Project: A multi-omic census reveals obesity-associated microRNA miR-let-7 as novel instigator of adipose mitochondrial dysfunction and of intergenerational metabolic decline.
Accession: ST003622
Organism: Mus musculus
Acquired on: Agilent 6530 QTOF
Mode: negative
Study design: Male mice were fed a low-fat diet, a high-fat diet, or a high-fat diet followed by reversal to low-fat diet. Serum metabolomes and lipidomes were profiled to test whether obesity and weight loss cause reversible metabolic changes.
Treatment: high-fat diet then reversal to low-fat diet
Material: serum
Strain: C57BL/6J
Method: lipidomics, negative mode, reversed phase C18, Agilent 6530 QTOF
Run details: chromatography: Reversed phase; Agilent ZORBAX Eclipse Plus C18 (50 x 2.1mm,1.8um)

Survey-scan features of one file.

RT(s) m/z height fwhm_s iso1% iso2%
454 146.969 1.2e3 22 - -
455 824.609 1.8e3 6 72 -
455 606.580 1.6e3 7 60 -
455 754.651 2.0e3 7 61 -
455 784.656 1.4e3 7 61 -
456 720.578 1.9e3 7 - -
456 155.027 1.3e3 2 - -
456 325.182 1.1e3 44 - -
457 197.048 2.3e3 45 - -
457 682.603 1.3e3 2 - -
458 632.596 1.8e3 8 61 -
458 696.608 1.6e3 8 - -
458 747.591 1.5e3 9 - -
459 670.575 2.4e3 9 49 -
459 423.419 2.0e3 9 41 -
459 808.627 1.8e3 8 57 -
459 253.027 1.4e3 5 - -
459 930.725 2.7e3 7 68 36
459 160.974 2.0e3 28 - -
459 499.174 1.4e3 4 - -
459 447.033 1.2e3 4 - -
459 722.624 1.2e3 7 - -
460 746.591 2.7e3 7 - -
460 810.988 1.3e3 6 - -
460 423.143 1.3e3 19 - -
460 695.599 2.6e3 5 - -
460 892.684 2.4e3 7 56 -
460 869.667 1.4e3 7 - -
460 197.961 1.3e3 28 - -
460 195.085 1.2e3 7 - -
460 98.940 1.2e3 33 - -
461 240.978 1.2e3 15 - -
461 466.307 1.1e3 51 - -
461 197.048 1.9e3 9 - -
461 813.686 1.7e3 8 - -
461 181.069 1.2e3 27 - -
461 225.011 1.2e3 5 - -
461 403.120 1.1e3 23 - -
462 358.996 1.6e3 9 - -
462 269.087 1.3e3 5 - -
462 873.022 1.2e3 31 - -
463 217.121 2.5e3 24 - -
463 546.016 1.2e3 42 - -
463 401.134 1.1e3 21 - -
464 960.741 3.0e3 8 72 39
464 155.001 2.5e3 26 - -
464 121.030 1.9e3 103 - -
464 159.076 1.5e3 8 - -
464 337.224 1.3e3 9 - -
465 335.035 1.2e3 3 - -
466 668.597 2.4e3 5 57 -
466 179.057 1.6e3 3 - -
466 448.997 1.5e3 68 - -
466 822.644 1.4e3 9 - -
467 297.080 1.3e3 21 - -
467 134.045 1.3e3 35 - -
467 423.144 1.1e3 9 - -
467 746.610 1.5e3 5 47 -
467 449.003 1.4e3 4 - -
467 772.654 1.1e3 10 51 -
468 811.679 2.4e3 3 - -
468 796.631 1.4e3 10 54 -
468 403.003 1.4e3 60 - -
468 567.009 1.2e3 11 - -
468 375.175 1.2e3 10 - -
468 768.653 1.2e3 17 - -
468 718.610 1.8e3 11 - -
468 745.628 1.4e3 10 - -
469 423.138 1.2e3 6 - -
469 653.625 3.3e3 8 - -
469 709.649 3.0e3 8 - -
469 309.173 2.8e3 72 - -
469 155.003 2.0e3 3 - -
469 744.628 1.6e3 12 - -
469 311.166 1.3e3 6 - -
469 785.014 1.2e3 4 - -
469 650.607 1.2e3 10 - -
469 319.231 1.1e3 14 - -
469 363.248 1.1e3 24 - -
470 715.623 2.4e3 8 - -
470 227.200 1.3e3 41 - -
470 716.617 1.7e3 8 - -
470 337.230 1.6e3 37 - -
470 832.622 1.3e3 7 62 -
471 742.647 1.5e3 9 - -
471 269.087 1.3e3 8 - -
471 217.122 2.5e3 3 - -
471 282.250 1.9e3 93 - -
471 382.008 1.6e3 4 - -
471 440.997 1.3e3 23 - -
471 696.615 1.1e3 2 - -
472 305.214 2.9e3 32 - -
472 668.609 2.1e3 7 - -
472 277.182 2.1e3 47 - -
472 240.096 1.3e3 16 - -
472 159.077 1.5e3 5 - -
472 269.091 1.4e3 3 - -
472 403.000 1.4e3 4 - -
472 739.661 1.4e3 11 - -
472 241.214 1.3e3 44 - -
